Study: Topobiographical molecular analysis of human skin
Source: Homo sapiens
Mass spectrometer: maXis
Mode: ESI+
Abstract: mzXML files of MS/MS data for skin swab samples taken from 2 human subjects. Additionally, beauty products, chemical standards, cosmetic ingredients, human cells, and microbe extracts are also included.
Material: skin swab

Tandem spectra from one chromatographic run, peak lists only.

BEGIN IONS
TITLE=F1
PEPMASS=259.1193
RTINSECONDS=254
102.985 35
105.033 35
107.085 43
109.096 32
118.094 30
124.970 37
126.097 37
137.055 79
139.075 33
141.089 71
142.076 37
142.118 37
143.104 30
145.025 33
156.109 33
159.067 35
163.076 40
164.078 65
165.077 40
167.108 30
171.100 37
175.082 35
179.101 35
183.034 37
183.114 30
215.066 37
223.130 54
224.176 40
225.135 37
227.058 100
240.161 33
241.139 35
243.085 30
245.115 37
END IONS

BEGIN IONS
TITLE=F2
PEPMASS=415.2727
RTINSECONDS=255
91.055 33
99.078 22
113.959 22
125.094 41
129.057 22
142.075 24
143.120 26
151.075 25
151.112 23
167.069 24
171.033 24
171.100 89
181.051 54
182.056 23
183.113 23
189.110 80
227.126 66
233.099 24
235.133 32
237.145 24
245.136 36
261.111 100
262.107 29
270.078 23
296.097 30
297.094 25
297.142 26
308.142 24
359.224 29
359.252 25
369.225 24
379.245 29
395.239 29
397.228 44
399.243 27
413.255 44
END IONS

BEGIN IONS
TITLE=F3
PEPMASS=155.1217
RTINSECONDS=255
91.056 8
92.056 5
95.050 9
95.086 5
97.064 6
99.042 5
105.039 13
107.091 6
109.007 6
109.068 11
109.101 100
110.105 19
117.040 6
119.083 8
127.113 5
137.097 28
END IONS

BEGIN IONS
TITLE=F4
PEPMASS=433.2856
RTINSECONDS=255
105.070 5
109.064 5
125.097 10
146.025 6
150.102 6
159.113 5
171.099 9
189.113 12
195.172 5
207.099 6
213.114 5
219.064 6
225.121 5
227.070 6
227.129 62
228.139 6
229.132 5
231.125 5
235.129 6
245.140 100
246.140 8
247.135 6
257.835 6
258.164 6
263.101 6
276.133 6
312.024 5
359.218 7
367.800 6
391.279 7
397.221 39
398.226 15
400.235 5
415.234 51
416.236 15
431.240 9
END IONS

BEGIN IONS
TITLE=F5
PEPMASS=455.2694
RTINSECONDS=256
95.049 54
105.031 59
105.076 81
107.046 54
109.067 54
110.070 59
122.027 57
141.113 54
149.056 100
181.056 57
184.133 65
201.108 57
203.124 68
207.108 62
227.133 78
230.097 70
241.151 68
243.163 68
253.141 62
255.163 57
262.054 57
275.150 73
275.229 57
276.156 70
288.048 68
293.146 57
297.173 57
349.108 62
357.208 59
375.212 62
403.251 70
405.261 59
409.195 65
417.290 59
452.275 89
453.257 97
END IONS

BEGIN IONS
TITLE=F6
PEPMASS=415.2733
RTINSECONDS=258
97.100 10
109.034 9
110.064 7
125.095 28
135.081 11
141.091 14
147.079 8
159.112 8
161.064 9
171.100 39
172.104 8
173.135 12
175.113 12
175.152 8
189.110 38
211.101 7
227.127 100
228.126 12
235.130 15
236.139 8
244.118 8
245.088 8
245.141 8
248.111 7
261.109 8
295.153 7
341.191 9
353.232 8
354.144 7
380.242 10
381.256 7
397.220 40
398.217 10
399.251 9
400.222 8
413.179 11
END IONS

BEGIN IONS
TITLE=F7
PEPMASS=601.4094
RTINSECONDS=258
91.052 5
107.049 10
107.888 7
115.052 6
121.069 8
133.066 8
147.080 6
155.080 5
195.064 6
223.076 6
238.847 6
239.148 5
251.161 5
261.106 30
267.151 6
283.170 66
284.169 15
303.156 6
308.064 5
313.128 6
331.199 6
356.142 5
361.158 9
365.079 7
365.135 100
365.199 9
366.135 24
366.185 6
395.226 7
453.235 6
471.197 5
480.247 7
527.194 6
536.263 5
582.230 5
598.768 7
END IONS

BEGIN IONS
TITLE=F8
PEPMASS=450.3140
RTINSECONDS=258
97.102 4
107.085 6
110.030 4
125.096 6
153.090 4
155.102 4
167.038 4
171.101 4
183.098 4
189.118 5
209.046 6
227.128 82
228.130 10
233.041 4
235.101 4
236.089 4
244.155 4
245.068 4
245.137 59
246.142 13
249.106 5
269.248 4
277.135 4
289.108 4
362.114 4
383.277 4
397.222 40
398.223 7
407.120 5
412.325 4
413.234 8
415.232 100
416.236 33
417.235 15
448.238 5
448.271 7
END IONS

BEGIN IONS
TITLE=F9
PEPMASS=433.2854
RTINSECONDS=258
97.102 2
107.086 4
108.088 2
125.096 4
143.101 2
151.073 2
153.090 3
167.103 2
171.101 11
181.121 2
187.118 2
189.111 3
190.115 3
227.128 86
228.131 11
229.140 3
235.133 2
241.143 2
245.139 53
246.143 7
247.143 2
261.107 2
291.161 2
351.169 2
352.720 2
377.165 2
377.262 2
382.422 2
396.282 2
397.221 32
398.224 9
415.233 100
416.236 21
417.241 3
418.237 2
431.241 4
END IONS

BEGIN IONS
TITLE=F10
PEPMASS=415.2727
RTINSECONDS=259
107.058 32
107.087 36
123.080 36
125.092 30
133.101 47
139.058 32
151.121 30
167.075 29
171.101 100
172.114 29
175.110 30
179.846 38
182.093 32
183.095 32
183.144 33
189.110 29
209.118 32
213.103 34
217.080 33
227.128 92
235.132 52
243.122 30
245.139 38
265.182 37
268.133 34
269.170 30
294.035 30
315.158 33
320.183 30
328.227 32
354.279 40
363.251 59
377.723 33
379.255 33
383.815 33
399.113 34
END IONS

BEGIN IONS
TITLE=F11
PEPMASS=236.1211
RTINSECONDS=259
97.065 5
98.987 5
105.034 48
115.074 6
117.094 13
125.094 6
130.044 5
153.068 6
160.999 9
163.008 6
163.076 100
163.122 5
175.147 5
176.113 6
178.998 10
187.096 7
189.038 5
189.114 6
190.101 5
192.076 7
197.054 6
200.179 7
201.066 6
205.035 5
214.046 5
217.091 7
217.194 5
219.047 6
222.106 5
225.091 7
234.080 19
234.154 5
END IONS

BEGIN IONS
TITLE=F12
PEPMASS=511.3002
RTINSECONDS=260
110.973 12
119.050 15
121.040 13
143.111 14
153.088 12
163.115 12
183.071 55
190.094 12
201.077 27
203.075 13
217.053 12
219.092 36
237.102 50
261.110 16
268.127 12
296.067 12
327.180 22
328.196 20
345.195 36
346.201 16
347.127 13
351.178 12
363.205 100
364.206 12
365.664 12
368.212 13
381.217 25
383.176 12
385.180 16
403.711 13
477.324 16
479.302 18
490.313 15
496.293 18
509.234 15
509.273 22
END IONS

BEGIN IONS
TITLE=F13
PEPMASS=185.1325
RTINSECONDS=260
103.076 8
107.082 8
109.025 8
109.103 9
110.109 8
115.055 9
117.083 7
117.978 8
119.088 9
123.048 8
127.118 9
138.967 8
139.112 10
142.064 12
145.122 100
146.129 5
147.082 16
155.973 8
163.122 9
169.160 12
179.037 10
183.065 15
183.099 5
183.148 6
END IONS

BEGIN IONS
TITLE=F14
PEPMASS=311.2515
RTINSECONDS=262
95.086 9
107.087 9
109.099 8
139.109 14
141.094 7
147.114 8
149.137 6
155.105 11
156.114 7
161.100 10
165.095 7
165.125 9
167.106 7
171.100 11
177.126 10
195.140 11
201.080 7
209.112 7
229.193 8
247.201 8
265.103 8
265.212 12
273.184 11
274.095 7
274.148 6
275.202 29
276.201 9
277.215 17
291.195 16
292.194 8
293.168 11
293.212 100
294.216 21
295.192 12
295.221 7
309.201 18
END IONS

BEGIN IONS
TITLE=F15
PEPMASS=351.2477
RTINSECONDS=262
104.909 34
121.060 33
131.000 34
131.087 33
133.104 33
138.983 38
141.058 52
144.092 38
151.121 33
155.105 33
156.102 36
177.100 33
183.136 34
198.055 36
199.092 43
203.081 46
203.141 36
211.130 39
216.020 36
238.052 38
240.103 34
244.084 38
263.198 39
268.160 34
269.150 36
270.126 34
279.052 44
283.125 46
286.108 46
289.146 34
294.202 36
306.204 38
313.237 36
331.189 38
336.251 44
349.196 100
END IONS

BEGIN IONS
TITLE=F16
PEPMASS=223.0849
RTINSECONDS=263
91.054 15
99.064 15
115.006 19
121.002 24
132.079 15
135.085 17
151.146 15
153.007 16
156.985 16
159.120 17
164.984 30
169.028 22
173.051 17
178.976 16
180.960 17
183.085 17
184.095 15
185.050 18
188.980 27
189.095 15
189.128 43
191.004 90
192.002 18
193.103 16
195.089 15
196.973 28
197.049 15
197.971 15
203.121 15
205.158 17
207.031 100
207.137 27
208.030 42
209.014 30
210.011 22
217.074 17
END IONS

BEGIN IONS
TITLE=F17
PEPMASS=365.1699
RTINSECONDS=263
93.072 26
107.056 31
124.049 31
129.023 31
135.083 28
147.106 35
155.105 30
157.102 34
160.024 26
161.100 35
162.144 26
167.069 34
179.037 26
183.136 31
189.117 26
193.092 26
194.126 27
219.203 39
222.124 30
223.135 50
235.125 30
243.107 39
270.074 31
271.196 28
284.132 27
288.203 27
289.237 31
295.124 32
307.189 30
311.200 27
325.192 30
328.213 30
331.195 30
347.145 43
363.181 49
363.207 100
END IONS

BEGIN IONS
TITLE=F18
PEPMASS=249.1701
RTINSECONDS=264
81.978 20
91.052 21
99.933 20
109.065 25
115.074 20
131.046 23
138.098 20
147.043 21
163.026 22
163.072 21
178.075 34
186.059 28
189.092 20
191.099 24
202.028 20
207.039 20
215.104 22
219.114 32
227.940 23
228.108 21
231.057 25
232.104 23
247.131 100
END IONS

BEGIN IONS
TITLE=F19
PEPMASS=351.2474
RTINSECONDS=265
93.070 34
104.033 36
106.052 43
110.103 38
114.090 38
117.066 33
118.053 33
139.107 33
143.118 33
151.121 38
159.120 34
161.135 46
169.085 59
181.075 34
182.085 33
203.090 34
217.089 39
217.122 33
222.094 36
225.106 33
227.055 34
245.154 36
251.130 38
253.097 34
255.179 36
256.117 36
265.124 34
291.120 36
299.130 38
310.047 34
312.035 34
314.121 39
319.159 34
333.177 41
349.158 36
349.196 100
END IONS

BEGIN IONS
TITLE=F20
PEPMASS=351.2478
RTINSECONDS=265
105.065 31
108.083 29
129.055 26
149.066 29
159.137 24
163.069 27
179.034 24
179.101 27
184.992 33
193.127 24
195.016 29
195.106 31
197.124 28
202.099 33
206.030 27
209.112 27
209.141 29
243.181 24
251.095 31
261.147 31
268.234 27
274.141 29
278.225 27
287.161 28
289.217 26
318.169 27
321.095 29
330.161 27
331.210 26
334.198 32
349.195 100
END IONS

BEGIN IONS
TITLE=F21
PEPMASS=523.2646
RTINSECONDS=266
97.068 27
97.099 22
105.031 24
107.085 30
117.067 24
121.106 32
128.067 24
133.102 29
167.108 22
183.987 25
201.145 25
211.129 39
223.132 26
227.124 24
231.169 25
235.128 24
239.170 24
245.151 25
249.083 24
253.151 25
261.118 27
277.221 24
319.154 26
331.242 26
335.133 24
337.104 23
358.657 24
360.712 27
363.248 25
374.208 25
396.140 25
463.193 32
485.383 23
503.258 24
521.276 33
521.345 100
END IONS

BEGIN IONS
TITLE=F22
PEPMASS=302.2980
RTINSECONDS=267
84.882 4
95.086 4
106.064 5
109.102 6
119.084 4
138.099 4
139.002 4
158.972 4
159.123 4
171.098 4
172.056 4
174.010 4
183.175 5
193.094 5
195.067 4
200.198 5
212.079 5
214.119 4
223.126 4
223.207 4
236.237 16
247.169 4
248.234 4
249.188 6
254.245 5
259.091 4
261.122 4
263.127 4
264.228 5
265.241 4
266.248 100
266.291 4
267.253 21
281.145 4
284.259 21
285.260 5
END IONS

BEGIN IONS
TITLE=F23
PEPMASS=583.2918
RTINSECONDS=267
102.071 44
105.039 37
105.074 36
113.056 42
115.055 55
128.058 45
129.068 36
131.083 100
133.086 37
141.071 37
143.088 52
144.088 52
146.087 39
148.082 39
159.047 36
159.113 45
160.122 37
161.132 37
177.083 39
185.065 39
188.096 39
201.129 52
221.138 44
231.097 45
239.167 56
243.156 44
261.147 55
345.153 42
379.252 39
427.696 39
428.234 39
463.182 42
465.204 39
523.227 79
581.286 47
581.366 58
END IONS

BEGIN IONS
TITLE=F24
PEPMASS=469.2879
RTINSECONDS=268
125.097 29
126.064 32
139.075 29
155.068 27
160.986 32
191.072 30
198.066 27
198.091 38
199.150 27
207.067 30
219.070 34
220.119 31
227.127 34
228.129 30
231.124 29
233.077 58
259.095 29
261.106 100
262.113 49
267.158 27
272.058 31
283.149 32
319.266 30
332.151 29
334.111 30
338.201 29
347.657 31
348.205 30
352.131 29
376.156 32
385.184 32
437.239 30
449.317 31
467.237 43
467.262 71
467.751 29
END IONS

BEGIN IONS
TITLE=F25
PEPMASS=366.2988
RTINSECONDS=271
91.057 20
103.021 20
107.087 22
117.034 25
124.051 22
136.117 31
142.097 22
149.136 28
151.097 20
151.118 26
157.089 23
158.080 35
169.121 22
175.068 20
181.035 20
181.131 25
185.087 24
187.145 20
195.097 22
221.111 34
221.162 21
227.127 30
241.191 22
269.124 23
278.146 27
286.138 24
301.104 21
304.116 23
308.270 21
311.227 21
347.256 32
348.254 100
349.199 29
349.253 26
351.249 25
364.230 21
END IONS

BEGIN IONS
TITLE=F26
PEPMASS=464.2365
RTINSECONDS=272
93.068 8
105.033 42
118.073 9
121.040 8
123.078 8
148.850 9
149.023 92
149.059 100
150.033 16
150.059 12
155.067 8
158.083 8
162.070 8
181.113 8
193.046 8
193.087 69
194.091 22
205.086 8
211.097 11
213.131 9
219.176 9
227.127 8
230.118 8
233.114 8
237.073 56
261.104 14
270.149 8
280.156 8
302.119 8
329.666 9
341.101 41
385.129 8
429.249 16
445.285 10
461.245 9
462.285 10
END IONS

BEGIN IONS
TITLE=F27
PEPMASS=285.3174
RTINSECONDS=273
105.035 28
106.087 14
121.101 15
129.973 15
131.009 16
137.093 12
139.109 13
150.136 12
153.009 14
156.955 14
163.077 14
168.138 12
170.079 17
177.050 16
177.174 16
178.994 12
185.176 12
190.009 12
191.107 13
208.142 12
217.159 12
228.057 12
229.805 12
239.053 12
240.232 100
241.236 34
243.231 12
245.079 12
249.178 14
256.133 13
258.071 13
260.113 12
265.178 16
269.173 15
278.942 15
283.143 12
END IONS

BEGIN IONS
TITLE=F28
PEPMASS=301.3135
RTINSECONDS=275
93.064 8
113.058 7
121.100 32
125.098 15
129.093 8
136.080 8
139.119 7
141.090 8
157.119 7
159.057 8
169.083 8
172.946 7
176.056 8
181.081 8
182.077 8
183.093 8
193.125 15
201.069 7
209.098 7
218.091 11
225.091 9
226.157 10
229.163 7
239.745 7
240.233 100
241.077 7
241.238 36
242.113 7
242.233 7
243.200 8
250.138 7
259.114 7
262.128 8
267.195 20
268.208 9
269.783 8
END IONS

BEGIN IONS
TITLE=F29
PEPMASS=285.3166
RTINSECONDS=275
81.893 25
105.072 26
106.088 57
113.061 30
121.029 23
123.114 25
170.108 23
183.085 30
193.169 25
195.144 30
204.088 28
208.110 27
218.121 35
219.138 27
221.032 25
221.187 26
225.091 28
225.894 31
228.087 30
230.100 26
233.115 37
235.070 25
237.179 27
240.232 100
241.232 47
251.196 32
257.114 27
258.116 26
265.100 27
266.135 33
266.180 31
267.125 23
268.234 36
276.153 37
283.156 23
END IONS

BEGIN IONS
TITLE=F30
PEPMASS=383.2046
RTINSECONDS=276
87.124 28
105.037 25
105.072 27
109.063 30
121.100 82
133.102 28
145.022 28
149.049 27
151.075 30
163.041 33
163.079 25
173.132 28
178.097 28
181.121 25
185.124 29
189.019 28
195.064 25
201.159 25
207.140 28
208.107 24
209.046 30
209.115 24
229.197 30
239.112 25
245.079 27
270.025 25
289.166 25
309.700 27
323.146 100
324.148 51
329.187 31
341.089 25
347.230 28
348.217 25
351.214 25
360.255 25
END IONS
